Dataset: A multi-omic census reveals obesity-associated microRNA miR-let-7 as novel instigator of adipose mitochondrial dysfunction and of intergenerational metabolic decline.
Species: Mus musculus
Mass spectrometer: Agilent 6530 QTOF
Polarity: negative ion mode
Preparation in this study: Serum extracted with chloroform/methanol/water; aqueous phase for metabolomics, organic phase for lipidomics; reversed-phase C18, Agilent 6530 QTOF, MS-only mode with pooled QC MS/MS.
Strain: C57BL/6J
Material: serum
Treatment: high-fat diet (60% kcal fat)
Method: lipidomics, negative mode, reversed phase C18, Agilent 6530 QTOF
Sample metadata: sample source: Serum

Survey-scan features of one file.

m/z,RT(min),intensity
305.216,4.80,1.2e4
400.146,4.80,1.1e4
89.025,4.80,8.4e3
61.989,4.80,7.9e3
179.056,4.80,6.3e3
353.202,4.80,6.2e3
248.961,4.80,5.4e3
283.032,4.80,5.2e3
181.071,4.80,4.6e3
465.308,4.80,4.6e3
397.227,4.80,4.1e3
101.001,4.80,4.1e3
294.180,4.80,3.7e3
171.028,4.81,5.2e4
194.989,4.81,2.9e4
299.006,4.81,2.7e4
489.375,4.81,2.6e4
381.009,4.81,1.6e4
265.148,4.81,1.5e4
341.111,4.81,1.2e4
277.184,4.81,1.0e4
422.131,4.81,7.6e3
401.136,4.81,6.2e3
376.102,4.81,5.9e3
545.015,4.81,4.3e3
373.011,4.81,4.1e3
501.376,4.81,3.9e3
449.150,4.81,3.8e3
482.151,4.81,3.6e3
374.993,4.81,3.5e3
538.999,4.81,3.4e3
335.035,4.81,3.3e3
276.993,4.81,3.3e3
223.020,4.82,4.0e4
773.533,4.82,4.0e4
305.023,4.82,3.7e4
838.559,4.82,2.1e4
127.002,4.82,2.1e4
387.026,4.82,2.1e4
143.992,4.82,1.7e4
463.012,4.82,1.3e4
291.200,4.82,1.1e4
201.036,4.82,9.4e3
116.972,4.82,7.5e3
787.595,4.82,7.4e3
488.378,4.82,6.4e3
157.000,4.82,6.2e3
319.231,4.82,5.9e3
375.179,4.82,5.2e3
291.008,4.82,5.1e3
337.229,4.82,4.7e3
855.539,4.82,4.4e3
325.184,4.82,3.9e3
293.177,4.83,1.8e4
309.175,4.83,9.0e3
469.029,4.83,6.7e3
340.126,4.83,5.7e3
763.591,4.83,4.9e3
253.034,4.83,4.5e3
311.169,4.83,4.2e3
888.568,4.83,1.2e5
969.562,4.83,8.4e3
802.560,4.83,5.0e3
158.976,4.84,2.4e4
68.996,4.85,8.3e3
797.544,4.85,3.5e3
445.199,4.87,2.3e4
507.366,4.87,4.4e3
920.563,4.87,3.8e3
425.363,4.88,3.9e3
826.560,4.91,3.3e3
1004.580,4.92,4.0e3
790.561,4.93,1.3e4
922.577,4.93,1.1e4
734.534,4.93,5.4e3
840.576,4.94,8.3e4
812.549,4.94,1.1e4
758.578,4.95,6.9e4
698.557,4.95,6.9e4
788.589,4.95,8.9e3
863.565,4.96,1.5e4
761.573,4.96,3.8e3
744.561,4.96,3.3e3
239.096,4.97,3.8e3
912.574,4.97,1.1e4
864.575,4.98,8.6e4
946.578,4.99,1.2e4
1028.580,4.99,4.4e3
828.576,5.02,4.2e3
239.096,5.04,4.1e3
1454.873,5.07,7.8e3
980.580,5.07,6.8e3
409.311,5.07,3.6e3
876.596,5.10,5.6e3
974.564,5.10,3.7e3
898.578,5.11,3.5e4
913.581,5.11,1.6e4
760.492,5.11,4.2e3
792.539,5.12,4.8e3
738.507,5.12,1.1e4
1574.135,5.13,1.4e4
816.577,5.14,1.0e6
816.795,5.14,7.6e4
742.538,5.14,1.5e4
846.584,5.14,1.1e4
870.554,5.14,1.1e4
802.559,5.14,8.4e3
786.508,5.15,8.1e3
234.976,5.16,4.7e3
762.507,5.16,1.4e4
775.549,5.16,6.7e3
787.512,5.17,4.2e3
1598.135,5.18,8.9e3
918.548,5.18,4.0e3
864.576,5.19,4.2e5
790.547,5.19,7.7e3
870.579,5.20,1.1e4
1622.136,5.20,1.0e4
1646.135,5.20,6.9e3
826.559,5.20,5.5e3
840.577,5.21,7.9e5
766.538,5.21,1.3e4
946.578,5.21,1.0e4
894.563,5.21,8.9e3
922.578,5.22,2.3e4
789.611,5.22,5.2e3
804.572,5.22,3.4e3
339.326,5.25,4.4e3
365.341,5.31,4.9e3
842.589,5.32,1.7e5
714.507,5.32,3.0e4
796.512,5.32,4.6e3
792.574,5.33,2.8e4
890.591,5.35,3.7e4
972.594,5.35,3.5e3
762.507,5.37,1.7e5
866.591,5.37,1.4e5
948.594,5.37,1.1e4
845.590,5.37,7.4e3
552.499,5.37,4.6e3
554.514,5.38,1.0e4
738.507,5.39,6.8e4
844.571,5.39,2.7e4
614.536,5.39,1.9e4
820.516,5.39,9.4e3
926.596,5.39,4.0e3
565.446,5.41,3.7e3
843.594,5.41,8.7e4
768.551,5.41,3.4e3
924.593,5.42,1.6e4
582.509,5.42,7.4e3
1006.596,5.43,3.9e3
156.999,5.45,5.3e3
637.467,5.47,4.9e3
830.590,5.48,1.6e4
740.522,5.50,4.5e4
822.534,5.50,8.3e3
878.594,5.52,5.9e3
848.584,5.53,4.9e3
1578.167,5.53,4.1e3
872.565,5.53,4.1e3
818.592,5.54,3.3e5
788.523,5.54,4.1e4
854.590,5.54,1.3e4
744.555,5.54,5.7e3
870.527,5.54,5.2e3
764.523,5.55,1.1e5
900.594,5.55,2.7e4
846.527,5.55,1.5e4
824.578,5.55,5.6e3
976.581,5.56,3.4e3
870.597,5.58,4.4e3
982.596,5.60,5.9e3
841.596,5.60,4.3e3
726.588,5.62,8.4e3
850.596,5.62,3.7e3
826.596,5.63,1.2e4
156.996,5.63,6.0e3
353.342,5.63,3.7e3
786.609,5.64,7.6e3
856.602,5.64,3.5e3
463.012,5.65,5.1e3
223.020,5.66,3.9e4
381.009,5.66,6.5e3
239.096,5.66,4.6e3
305.023,5.67,2.5e4
387.026,5.67,1.1e4
194.989,5.68,1.4e4
469.029,5.69,3.4e3
698.513,5.70,7.2e3
828.518,5.72,1.6e4
746.512,5.73,1.0e5
716.523,5.73,7.7e3
804.517,5.74,9.0e3
1008.613,5.74,6.7e3
852.611,5.74,9.0e3
157.000,5.75,4.4e3
1002.596,5.75,3.8e3
717.527,5.75,3.4e3
722.512,5.76,6.8e4
